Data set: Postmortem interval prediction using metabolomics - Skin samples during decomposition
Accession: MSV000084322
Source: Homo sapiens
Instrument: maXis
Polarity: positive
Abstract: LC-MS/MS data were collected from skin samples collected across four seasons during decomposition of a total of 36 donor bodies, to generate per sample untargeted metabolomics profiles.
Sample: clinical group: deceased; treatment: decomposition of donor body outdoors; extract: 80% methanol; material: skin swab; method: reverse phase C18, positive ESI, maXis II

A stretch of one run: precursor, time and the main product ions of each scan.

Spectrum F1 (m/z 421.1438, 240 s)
192.104 <31> 232.107 <22> 233.089 <26> 261.107 <102> 283.153 <22> 293.216 <21> 322.202 <25> 343.099 <21> 351.267 <24> 387.176 <22> 404.240 <24> 419.175 <29> 419.222 <116> 421.145 <1000>

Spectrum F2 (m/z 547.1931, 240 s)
165.109 <64> 187.114 <63> 197.012 <66> 201.109 <64> 233.067 <134> 234.088 <72> 261.113 <156> 307.154 <83> 307.182 <115> 309.093 <64> 309.188 <116> 337.102 <1000> 338.110 <233> 491.215 <63>

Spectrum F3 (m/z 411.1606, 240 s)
93.070 <150> 121.092 <199> 167.103 <132> 194.159 <128> 197.114 <124> 199.137 <130> 237.012 <124> 319.165 <130> 351.021 <148> 351.125 <213> 395.244 <136> 409.233 <358> 409.247 <394> 411.163 <1000>

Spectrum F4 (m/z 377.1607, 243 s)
105.033 <135> 160.988 <139> 163.074 <50> 191.056 <47> 197.014 <91> 215.016 <68> 237.043 <47> 249.085 <43> 249.109 <41> 258.100 <1000> 259.104 <64> 295.082 <112> 296.090 <42> 313.098 <131>

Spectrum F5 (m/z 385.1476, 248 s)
81.053 <182> 105.032 <301> 160.989 <322> 163.073 <866> 196.959 <172> 199.140 <235> 235.007 <473> 253.005 <182> 253.016 <258> 266.035 <246> 268.106 <182> 311.017 <185> 311.054 <1000> 383.199 <283>

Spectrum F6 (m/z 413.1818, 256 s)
133.099 <385> 149.061 <813> 152.077 <412> 157.084 <511> 175.109 <527> 189.073 <385> 193.125 <467> 203.092 <692> 235.135 <1000> 244.085 <439> 282.868 <406> 307.115 <742> 411.174 <527> 411.248 <621>

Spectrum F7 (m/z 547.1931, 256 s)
195.121 <39> 233.079 <100> 259.086 <64> 261.105 <108> 301.152 <40> 307.145 <80> 307.179 <56> 311.262 <39> 337.105 <1000> 338.105 <195> 339.105 <42> 373.120 <43> 373.225 <41> 545.239 <46>

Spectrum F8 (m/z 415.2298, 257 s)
97.100 <186> 105.034 <86> 175.111 <118> 189.107 <119> 227.124 <81> 228.102 <74> 240.125 <83> 259.094 <189> 260.098 <75> 261.109 <569> 262.120 <101> 307.106 <75> 367.040 <78> 415.232 <1000>

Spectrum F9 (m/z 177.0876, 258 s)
105.033 <26> 177.088 <1000>

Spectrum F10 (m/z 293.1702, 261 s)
95.044 <271> 97.065 <300> 108.090 <343> 123.033 <457> 138.101 <319> 151.116 <276> 197.993 <262> 207.131 <267> 235.132 <1000> 257.190 <295> 269.057 <271> 275.197 <405> 277.216 <509> 291.157 <552>

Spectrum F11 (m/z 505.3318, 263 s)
261.121 <46> 267.129 <30> 267.158 <30> 291.149 <24> 293.174 <33> 297.132 <55> 337.103 <39> 386.159 <28> 485.255 <26> 503.135 <22> 503.204 <32> 503.245 <24> 503.297 <78> 505.329 <1000>

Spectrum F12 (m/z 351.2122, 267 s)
129.061 <26> 163.070 <22> 177.130 <20> 190.104 <21> 207.075 <20> 221.073 <21> 262.066 <18> 278.054 <18> 333.115 <25> 333.184 <24> 349.074 <20> 349.152 <55> 349.203 <64> 351.210 <1000>

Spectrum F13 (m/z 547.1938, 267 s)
233.077 <267> 261.112 <51> 307.150 <40> 307.186 <43> 337.026 <65> 337.102 <1000> 338.099 <268> 339.119 <46> 339.140 <38> 351.205 <63> 457.272 <31> 544.283 <34> 545.265 <51> 545.283 <62>

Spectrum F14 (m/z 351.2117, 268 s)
97.063 <35> 151.101 <31> 176.071 <33> 203.107 <35> 222.019 <30> 235.204 <30> 313.184 <38> 317.197 <36> 328.116 <31> 333.165 <52> 349.160 <39> 349.197 <52> 349.238 <52> 351.212 <1000>

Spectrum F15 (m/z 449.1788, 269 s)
161.063 <41> 229.081 <53> 233.068 <49> 245.108 <47> 261.112 <58> 333.073 <81> 367.194 <61> 391.252 <45> 429.256 <44> 447.039 <50> 447.098 <53> 447.225 <80> 447.265 <168> 449.173 <1000>

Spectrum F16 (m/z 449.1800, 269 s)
123.049 <42> 163.078 <44> 239.082 <35> 249.098 <45> 259.161 <45> 261.084 <37> 276.137 <40> 333.097 <139> 405.109 <34> 415.233 <34> 429.238 <69> 430.204 <38> 447.271 <58> 449.176 <1000>

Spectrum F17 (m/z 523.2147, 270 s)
95.005 <74> 151.118 <81> 201.126 <90> 225.117 <77> 261.107 <138> 283.146 <108> 366.129 <132> 463.166 <87> 463.200 <268> 464.186 <124> 467.328 <85> 521.274 <77> 521.327 <252> 523.219 <1000>

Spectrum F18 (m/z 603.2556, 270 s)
233.077 <58> 261.068 <49> 261.107 <201> 262.112 <59> 337.089 <50> 341.236 <43> 345.159 <39> 365.135 <1000> 366.141 <231> 393.224 <45> 583.334 <43> 600.393 <44> 601.253 <51> 601.370 <60>

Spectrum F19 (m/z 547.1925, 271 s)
233.028 <31> 233.079 <206> 234.082 <76> 249.124 <36> 261.112 <90> 307.147 <34> 335.179 <48> 337.104 <1000> 338.103 <201> 339.104 <44> 511.311 <35> 545.306 <42> 545.347 <43> 547.192 <39>

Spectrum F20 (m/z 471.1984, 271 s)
219.078 <39> 233.050 <67> 233.077 <305> 234.081 <85> 259.078 <60> 261.105 <1000> 262.114 <180> 281.118 <64> 331.051 <48> 395.290 <37> 435.153 <39> 469.197 <44> 469.246 <176> 471.199 <79>

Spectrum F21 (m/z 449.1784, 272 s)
195.094 <33> 229.066 <50> 233.073 <41> 250.100 <32> 261.110 <46> 281.123 <27> 333.087 <83> 334.087 <40> 361.244 <30> 427.223 <31> 429.241 <67> 447.023 <36> 447.227 <68> 449.178 <1000>

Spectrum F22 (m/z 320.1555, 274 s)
135.066 <120> 157.116 <216> 176.918 <120> 197.119 <304> 198.095 <152> 198.121 <258> 209.150 <177> 261.090 <170> 276.095 <124> 285.051 <212> 301.213 <152> 303.134 <131> 318.210 <166> 320.154 <1000>

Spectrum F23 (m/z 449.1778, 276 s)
105.035 <190> 149.026 <449> 149.062 <851> 150.064 <118> 193.055 <84> 193.083 <553> 194.092 <135> 233.080 <83> 237.075 <178> 341.102 <234> 429.226 <106> 447.227 <81> 447.274 <152> 449.175 <1000>

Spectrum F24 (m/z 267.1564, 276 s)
95.064 <633> 123.041 <777> 150.090 <622> 162.079 <589> 163.095 <566> 163.118 <655> 167.103 <500> 215.013 <944> 217.009 <511> 249.078 <1000> 249.167 <555> 251.155 <711> 251.200 <933> 265.180 <622>

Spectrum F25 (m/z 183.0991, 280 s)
97.064 <114> 123.076 <180> 141.094 <133> 159.958 <224> 159.978 <141> 165.092 <249> 177.969 <197> 179.018 <119> 183.098 <1000>

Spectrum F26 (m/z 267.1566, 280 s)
95.078 <52> 101.063 <72> 105.034 <76> 149.019 <68> 155.097 <49> 173.059 <38> 187.122 <60> 231.116 <41> 233.117 <49> 248.112 <50> 249.111 <83> 249.143 <95> 253.003 <42> 267.153 <1000>

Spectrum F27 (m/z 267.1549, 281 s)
97.091 <431> 105.030 <306> 111.911 <388> 127.073 <350> 149.056 <1000> 177.002 <369> 180.097 <400> 206.118 <331> 225.075 <319> 248.116 <425> 248.166 <369> 249.140 <594> 251.186 <344> 265.135 <431>

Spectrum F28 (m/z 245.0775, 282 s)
97.069 <128> 186.179 <158> 228.112 <121> 245.075 <1000>

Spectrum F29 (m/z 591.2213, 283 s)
107.088 <141> 163.061 <202> 167.089 <186> 245.144 <145> 261.113 <693> 262.110 <141> 275.092 <154> 279.140 <275> 337.106 <456> 338.124 <174> 353.094 <1000> 353.195 <279> 365.128 <277> 589.261 <198>

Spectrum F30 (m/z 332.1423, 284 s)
97.099 <42> 101.072 <40> 105.036 <53> 149.058 <1000> 151.092 <40> 165.051 <180> 166.055 <45> 171.103 <72> 189.106 <109> 237.065 <36> 295.225 <58> 298.224 <38> 313.218 <44> 315.091 <48>

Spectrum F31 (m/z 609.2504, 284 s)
227.136 <116> 261.103 <104> 309.143 <60> 311.151 <66> 337.100 <199> 338.110 <73> 353.093 <67> 489.211 <73> 549.237 <193> 607.289 <115> 607.334 <63> 607.418 <75> 607.716 <63> 609.252 <1000>

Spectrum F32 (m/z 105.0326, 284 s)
105.015 <330> 105.030 <1000> 105.070 <306> 105.242 <41>

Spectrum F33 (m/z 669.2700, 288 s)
169.098 <102> 185.132 <60> 187.110 <77> 227.145 <72> 287.172 <67> 337.097 <162> 365.136 <114> 429.161 <100> 489.164 <70> 489.218 <141> 549.225 <135> 609.181 <61> 609.244 <287> 669.271 <1000>

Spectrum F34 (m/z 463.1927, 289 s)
123.104 <28> 125.080 <29> 127.111 <27> 217.075 <56> 223.069 <29> 227.104 <28> 245.132 <29> 246.147 <27> 269.136 <30> 347.111 <126> 427.218 <29> 461.197 <57> 461.240 <60> 463.194 <1000>

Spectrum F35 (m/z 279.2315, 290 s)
95.079 <377> 109.049 <168> 121.093 <156> 124.124 <143> 137.133 <182> 147.114 <159> 179.054 <145> 195.132 <156> 219.209 <136> 233.144 <198> 237.121 <172> 261.184 <170> 277.185 <133> 279.228 <1000>

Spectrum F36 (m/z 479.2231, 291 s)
231.122 <22> 233.031 <39> 233.076 <1000> 233.119 <23> 234.080 <168> 235.082 <26> 269.134 <241> 319.206 <21> 476.213 <26> 477.240 <35> 477.272 <34> 477.302 <22>

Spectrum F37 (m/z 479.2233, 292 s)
149.070 <84> 227.117 <76> 233.032 <140> 233.076 <1000> 233.783 <76> 234.062 <85> 234.087 <142> 267.152 <90> 269.130 <97> 270.130 <75> 477.176 <84> 477.202 <84> 477.258 <103> 477.297 <144>

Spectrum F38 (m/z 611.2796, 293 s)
267.165 <92> 337.100 <135> 337.225 <96> 365.133 <1000> 366.120 <133> 366.143 <120> 367.178 <77> 399.075 <76> 413.290 <76> 489.196 <82> 549.238 <92> 609.176 <113> 609.255 <283> 609.323 <109>

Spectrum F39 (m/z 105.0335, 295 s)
105.003 <123> 105.033 <1000> 105.071 <146>

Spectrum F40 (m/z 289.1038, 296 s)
85.096 <68> 91.058 <51> 140.112 <53> 147.116 <44> 159.028 <45> 173.082 <82> 202.977 <51> 213.153 <70> 233.072 <61> 244.194 <50> 253.089 <49> 266.043 <58> 271.126 <61> 289.105 <1000>

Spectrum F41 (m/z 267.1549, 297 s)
95.081 <86> 109.024 <152> 129.131 <111> 149.098 <86> 150.099 <104> 162.024 <90> 179.134 <95> 191.149 <130> 213.062 <97> 225.086 <88> 245.058 <92> 249.139 <90> 251.166 <115> 267.154 <1000>

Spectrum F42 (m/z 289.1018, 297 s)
106.042 <272> 113.063 <226> 151.066 <151> 153.128 <190> 160.038 <190> 165.168 <243> 166.093 <259> 209.045 <144> 217.101 <148> 235.104 <239> 251.144 <239> 251.201 <190> 287.192 <167> 289.103 <1000>

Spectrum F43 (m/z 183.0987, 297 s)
114.948 <236> 159.958 <331> 159.972 <520> 166.195 <73> 177.976 <373> 183.099 <1000>

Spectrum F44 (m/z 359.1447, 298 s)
105.037 <78> 113.110 <74> 139.092 <73> 163.077 <497> 164.078 <77> 193.095 <60> 194.059 <68> 195.102 <72> 217.190 <59> 268.098 <71> 289.185 <68> 321.222 <79> 357.153 <73> 359.144 <1000>

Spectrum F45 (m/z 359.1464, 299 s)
143.101 <111> 148.018 <122> 163.016 <120> 163.039 <135> 163.076 <675> 164.079 <125> 179.094 <111> 197.059 <127> 197.098 <102> 233.136 <119> 237.122 <102> 243.142 <116> 341.192 <99> 359.145 <1000>

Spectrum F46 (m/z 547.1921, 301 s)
233.074 <155> 261.108 <210> 307.050 <87> 307.090 <462> 308.093 <100> 309.060 <40> 335.215 <65> 337.103 <1000> 338.108 <278> 371.239 <66> 509.348 <40> 545.225 <37> 545.274 <41> 545.351 <67>

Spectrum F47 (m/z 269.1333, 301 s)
111.080 <70> 123.038 <58> 143.062 <59> 149.061 <77> 177.128 <58> 211.187 <70> 211.215 <78> 222.981 <59> 229.204 <61> 247.227 <64> 250.143 <77> 251.190 <92> 267.136 <70> 269.134 <1000>

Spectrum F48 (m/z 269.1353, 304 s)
163.065 <58> 173.061 <51> 183.095 <47> 183.142 <45> 202.181 <51> 215.022 <51> 217.198 <48> 229.191 <52> 233.183 <62> 250.143 <49> 251.192 <137> 251.206 <138> 267.157 <55> 269.134 <1000>

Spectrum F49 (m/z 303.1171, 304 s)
105.029 <60> 116.084 <98> 125.135 <66> 153.060 <70> 171.102 <57> 179.145 <78> 181.093 <69> 233.077 <94> 235.170 <48> 262.143 <58> 268.154 <64> 285.153 <59> 301.147 <61> 303.117 <1000>

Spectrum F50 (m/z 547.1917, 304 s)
233.076 <201> 234.088 <30> 261.109 <27> 307.168 <26> 335.220 <27> 337.103 <1000> 337.226 <29> 338.108 <240> 371.238 <26> 387.236 <29> 447.295 <26> 489.297 <35> 527.359 <29> 545.340 <108>

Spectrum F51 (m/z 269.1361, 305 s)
177.053 <53> 198.080 <76> 205.199 <84> 211.098 <76> 211.135 <71> 211.180 <112> 223.025 <57> 250.137 <83> 251.156 <64> 251.192 <85> 253.217 <57> 257.093 <67> 263.123 <119> 269.136 <1000>

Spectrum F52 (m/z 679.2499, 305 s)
80.952 <31> 217.050 <48> 333.209 <38> 335.175 <54> 335.213 <73> 337.104 <597> 338.105 <122> 339.116 <41> 351.201 <36> 365.136 <1000> 366.141 <252> 367.150 <32> 369.089 <155> 677.314 <32>

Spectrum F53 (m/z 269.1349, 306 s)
93.070 <328> 105.016 <366> 109.094 <328> 123.045 <418> 175.146 <627> 209.108 <343> 211.099 <478> 211.200 <448> 215.168 <313> 247.226 <530> 251.188 <313> 251.204 <380> 252.165 <433> 267.149 <1000>

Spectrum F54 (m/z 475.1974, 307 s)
117.093 <511> 149.025 <684> 149.055 <1000> 163.076 <284> 193.088 <419> 233.076 <333> 257.105 <268> 262.106 <357> 267.157 <300> 341.095 <335> 355.164 <273> 455.344 <265> 473.239 <284> 473.280 <289>

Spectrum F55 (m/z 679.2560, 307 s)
135.081 <28> 185.098 <30> 270.132 <29> 335.218 <78> 337.109 <536> 338.110 <178> 341.235 <30> 361.094 <30> 365.136 <1000> 366.096 <103> 366.142 <243> 367.204 <47> 369.089 <47> 677.441 <37>

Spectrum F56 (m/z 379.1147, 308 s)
149.062 <1000> 161.057 <830> 173.131 <568> 177.127 <750> 195.111 <580> 205.117 <557> 206.108 <727> 207.098 <557> 227.081 <693> 230.062 <523> 249.168 <750> 361.195 <625> 363.245 <818> 377.237 <636>

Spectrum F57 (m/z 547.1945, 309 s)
121.105 <37> 233.073 <260> 234.082 <45> 261.112 <107> 262.104 <75> 335.213 <95> 337.105 <1000> 338.104 <201> 341.198 <58> 373.207 <63> 389.271 <45> 531.361 <47> 545.317 <103> 545.352 <110>

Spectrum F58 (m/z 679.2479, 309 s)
165.088 <27> 333.179 <44> 335.217 <26> 337.106 <461> 338.105 <113> 365.137 <1000> 365.237 <28> 366.136 <179> 367.135 <34> 367.206 <31> 368.140 <27> 389.166 <29> 390.161 <26> 677.442 <36>

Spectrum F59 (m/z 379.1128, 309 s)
122.058 <827> 124.078 <655> 159.122 <586> 175.118 <678> 179.090 <701> 319.237 <575> 321.167 <678> 327.190 <575> 334.142 <586> 344.189 <747> 345.193 <1000> 362.227 <713> 377.199 <770> 377.225 <655>

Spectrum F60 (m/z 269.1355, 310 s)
149.005 <66> 157.092 <68> 183.035 <78> 187.042 <138> 215.189 <89> 219.090 <84> 223.162 <85> 229.198 <87> 245.081 <113> 251.168 <155> 267.113 <124> 267.149 <239> 267.189 <251> 269.137 <1000>

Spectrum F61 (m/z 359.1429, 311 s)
94.042 <92> 105.015 <99> 149.059 <157> 163.023 <121> 163.078 <1000> 164.152 <99> 179.068 <259> 181.087 <112> 188.044 <85> 197.123 <101> 259.208 <95> 306.213 <89> 325.066 <128> 343.161 <95>

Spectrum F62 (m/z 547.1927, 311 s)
233.079 <224> 261.087 <61> 261.107 <111> 295.052 <54> 335.182 <69> 336.988 <59> 337.042 <112> 337.102 <1000> 337.239 <81> 338.107 <263> 339.103 <76> 345.227 <53> 544.225 <62> 545.324 <160>

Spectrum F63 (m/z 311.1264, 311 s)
79.046 <137> 99.078 <186> 121.095 <124> 123.066 <133> 143.928 <135> 151.140 <107> 247.057 <116> 291.200 <206> 295.225 <197> 309.092 <178> 309.158 <131> 309.201 <188> 309.237 <118> 311.126 <1000>

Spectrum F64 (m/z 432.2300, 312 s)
119.087 <1000> 169.085 <238> 213.042 <230> 219.101 <249> 261.110 <383> 271.166 <291> 277.106 <245> 335.157 <260> 341.112 <264> 343.119 <303> 345.030 <303> 359.121 <314> 397.262 <272> 415.206 <854>

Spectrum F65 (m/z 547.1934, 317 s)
218.142 <38> 233.077 <340> 237.111 <49> 261.106 <118> 262.065 <66> 335.207 <57> 337.104 <1000> 337.235 <60> 338.106 <199> 339.110 <58> 365.132 <39> 527.319 <43> 545.327 <108> 545.364 <104>

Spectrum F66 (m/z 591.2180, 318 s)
137.056 <222> 203.107 <252> 233.081 <255> 247.061 <571> 248.063 <405> 261.114 <288> 311.128 <405> 337.106 <698> 338.102 <224> 381.133 <1000> 382.144 <571> 401.236 <224> 589.342 <413> 589.402 <247>

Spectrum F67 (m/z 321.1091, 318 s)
167.070 <36> 193.124 <46> 197.013 <40> 198.008 <44> 215.024 <54> 217.121 <35> 231.171 <36> 284.284 <36> 301.312 <35> 303.188 <49> 318.313 <37> 319.259 <66> 319.307 <130> 321.113 <1000>

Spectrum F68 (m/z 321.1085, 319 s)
251.243 <71> 259.161 <68> 260.080 <90> 273.081 <77> 283.286 <80> 301.285 <101> 305.228 <71> 317.161 <74> 319.164 <114> 319.184 <132> 319.218 <168> 319.244 <116> 319.302 <338> 321.111 <1000>

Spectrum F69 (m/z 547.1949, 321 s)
209.199 <28> 233.073 <196> 261.108 <57> 335.218 <115> 337.100 <1000> 337.188 <53> 338.113 <169> 365.182 <21> 374.177 <26> 545.166 <51> 545.227 <31> 545.342 <130>

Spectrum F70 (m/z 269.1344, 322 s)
139.076 <165> 192.123 <85> 203.188 <127> 217.031 <127> 247.073 <114> 250.183 <97> 251.146 <110> 251.189 <137> 263.059 <152> 266.282 <72> 267.095 <133> 267.158 <95> 267.186 <137> 269.133 <1000>

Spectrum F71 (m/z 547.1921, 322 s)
151.113 <21> 151.956 <21> 230.141 <21> 233.076 <224> 234.067 <21> 335.214 <81> 337.103 <1000> 337.237 <26> 338.047 <63> 338.103 <157> 339.059 <21> 339.109 <24> 453.332 <22> 545.332 <97>

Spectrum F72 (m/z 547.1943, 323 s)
149.051 <39> 150.068 <33> 153.089 <36> 160.998 <37> 163.101 <33> 180.090 <45> 233.041 <36> 233.079 <170> 337.102 <1000> 338.098 <190> 411.128 <67> 529.333 <35> 545.287 <34> 545.351 <68>

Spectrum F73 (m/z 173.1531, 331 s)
103.078 <283> 113.093 <167> 155.106 <133> 173.151 <1000>

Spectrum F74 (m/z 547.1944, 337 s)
233.077 <166> 277.156 <26> 337.102 <1000> 337.217 <24> 338.105 <178> 339.118 <38> 545.175 <39> 545.287 <41> 545.353 <61>

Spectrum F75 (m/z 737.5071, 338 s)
130.068 <75> 165.051 <77> 173.120 <92> 218.967 <76> 229.126 <80> 233.074 <84> 337.094 <177> 365.127 <112> 373.194 <91> 421.286 <87> 427.230 <80> 488.244 <78> 735.408 <192> 737.513 <1000>

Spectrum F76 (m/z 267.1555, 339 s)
95.086 <282> 129.083 <765> 157.015 <647> 167.142 <412> 171.086 <906> 177.133 <812> 183.132 <635> 223.263 <212> 231.065 <682> 251.205 <529> 265.181 <1000>

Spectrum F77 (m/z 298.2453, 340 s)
95.083 <273> 109.102 <159> 113.101 <150> 127.115 <157> 139.047 <146> 165.123 <130> 182.971 <143> 255.143 <211> 261.207 <164> 274.994 <202> 278.223 <177> 279.165 <271> 279.231 <1000> 280.256 <177>

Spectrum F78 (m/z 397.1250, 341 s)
105.036 <206> 139.109 <109> 149.049 <142> 149.101 <114> 163.082 <174> 186.070 <107> 209.107 <163> 245.033 <102> 245.078 <1000> 246.078 <347> 345.262 <100> 395.102 <123> 395.260 <130> 397.122 <409>

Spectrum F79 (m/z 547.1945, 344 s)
89.060 <28> 133.088 <34> 191.023 <22> 233.078 <239> 233.178 <28> 255.232 <23> 337.101 <1000> 338.105 <174> 339.112 <39> 351.113 <23> 380.126 <24> 545.173 <67> 545.323 <40> 545.357 <56>

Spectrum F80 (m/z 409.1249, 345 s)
83.064 <31> 96.057 <34> 120.098 <30> 195.144 <36> 213.152 <33> 217.194 <46> 250.156 <33> 273.201 <29> 277.198 <44> 291.198 <33> 407.137 <105> 407.235 <72> 407.273 <44> 409.126 <1000>

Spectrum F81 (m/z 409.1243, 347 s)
171.111 <129> 183.114 <131> 195.105 <131> 249.107 <173> 263.156 <153> 270.931 <140> 295.215 <123> 365.177 <134> 392.273 <148> 393.267 <159> 407.058 <159> 407.125 <151> 407.283 <129> 409.119 <1000>

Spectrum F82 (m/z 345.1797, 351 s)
105.030 <115> 147.065 <33> 163.074 <500> 164.082 <34> 165.051 <52> 233.036 <40> 233.059 <30> 235.029 <27> 278.281 <33> 289.062 <29> 289.115 <131> 305.213 <37> 343.238 <33> 345.177 <1000>

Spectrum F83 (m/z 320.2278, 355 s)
163.069 <283> 215.107 <278> 220.088 <401> 239.126 <230> 255.232 <187> 267.037 <332> 267.112 <278> 274.195 <348> 301.197 <160> 302.183 <230> 302.219 <246> 303.227 <294> 320.228 <1000>

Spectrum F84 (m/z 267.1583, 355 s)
97.104 <149> 137.060 <110> 189.129 <28> 223.208 <70> 249.189 <117> 249.236 <22> 251.169 <92> 251.203 <92> 257.067 <81> 267.157 <1000>

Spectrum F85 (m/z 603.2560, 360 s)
237.103 <37> 261.107 <1000> 262.085 <42> 262.113 <131> 337.072 <33> 337.103 <108> 353.167 <35> 365.132 <973> 366.141 <226> 367.150 <66> 388.152 <31> 425.336 <58> 426.362 <31> 601.375 <50>

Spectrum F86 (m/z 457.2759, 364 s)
116.071 <85> 129.100 <81> 163.065 <228> 163.076 <215> 179.004 <99> 193.043 <82> 213.159 <97> 249.142 <92> 295.192 <83> 377.325 <85> 437.340 <117> 440.307 <131> 455.208 <174> 457.277 <1000>

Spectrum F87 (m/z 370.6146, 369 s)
105.033 <542> 106.031 <36> 107.033 <26> 109.103 <25> 163.033 <82> 163.074 <1000> 164.079 <104> 179.813 <31> 235.008 <34> 253.010 <41> 311.070 <25> 316.995 <28> 357.041 <27> 368.145 <73>

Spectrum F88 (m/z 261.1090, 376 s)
163.116 <16> 231.073 <27> 245.220 <120> 261.108 <1000>

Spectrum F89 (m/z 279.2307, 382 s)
95.082 <236> 109.104 <221> 137.133 <150> 139.144 <108> 153.130 <158> 165.167 <117> 169.117 <171> 173.111 <95> 179.138 <98> 183.138 <185> 209.147 <104> 261.196 <150> 261.224 <107> 279.227 <1000>

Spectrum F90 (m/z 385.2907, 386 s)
89.062 <35> 99.073 <37> 102.058 <58> 130.049 <94> 133.887 <30> 135.078 <37> 148.062 <137> 160.126 <30> 198.056 <29> 247.242 <30> 253.151 <37> 371.230 <32> 383.252 <35> 385.289 <1000>

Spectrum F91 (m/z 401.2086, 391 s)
141.019 <82> 163.078 <202> 168.972 <57> 169.011 <297> 187.020 <157> 197.009 <98> 214.996 <63> 215.021 <151> 243.086 <154> 271.081 <293> 299.142 <72> 327.146 <64> 399.220 <66> 399.305 <1000>
